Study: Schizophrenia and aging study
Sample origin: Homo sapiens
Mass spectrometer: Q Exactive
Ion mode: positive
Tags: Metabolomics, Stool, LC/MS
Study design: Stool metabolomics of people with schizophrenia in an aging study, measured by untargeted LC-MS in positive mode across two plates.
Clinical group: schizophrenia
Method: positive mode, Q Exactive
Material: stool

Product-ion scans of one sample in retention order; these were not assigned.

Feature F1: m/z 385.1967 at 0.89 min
> 33 % at m/z 385.197.
≤ 8 % at m/z 223.108	116.071	86.096	172.133	72.081	341.218	70.065	84.081	285.260.

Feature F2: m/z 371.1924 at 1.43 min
> 33 % at m/z 371.192.
≤ 8 % at m/z 70.065	283.140	84.081	143.070	86.096	59.050	164.070	193.868	72.081.

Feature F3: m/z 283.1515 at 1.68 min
> 33 % at m/z 283.152.
8–33 % at m/z 175.060	113.060	91.888	266.100.
≤ 8 % at m/z 265.141	239.194	89.060	238.191	82.065.

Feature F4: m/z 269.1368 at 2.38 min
> 33 % at m/z 269.136.
8–33 % at m/z 191.071	252.123	252.069	109.065	123.081	135.081	107.049	141.091	251.127.

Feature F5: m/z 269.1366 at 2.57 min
> 33 % at m/z 269.136.
≤ 8 % at m/z 135.081	86.096	233.117	177.055	123.081	205.122	235.133	252.123	99.044.

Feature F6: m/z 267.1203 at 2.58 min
> 33 % at m/z 267.120.
≤ 8 % at m/z 99.044	167.107	121.101	135.081	149.096	249.111	177.055	120.081	249.147.

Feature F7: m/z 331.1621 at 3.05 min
> 33 % at m/z 331.163.
8–33 % at m/z 130.065.
≤ 8 % at m/z 279.159	209.117	135.081	191.107	167.070	107.085	174.092	149.060.

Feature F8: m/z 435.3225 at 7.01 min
> 33 % at m/z 435.323.
8–33 % at m/z 184.889	97.065	153.055	99.044	95.085.
≤ 8 % at m/z 123.081	81.070	109.101	111.080.

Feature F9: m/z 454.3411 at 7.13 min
> 33 % at m/z 454.342.
8–33 % at m/z 172.049	62.982	305.281.
≤ 8 % at m/z 109.101	243.057	95.086	83.085	121.101	388.214.
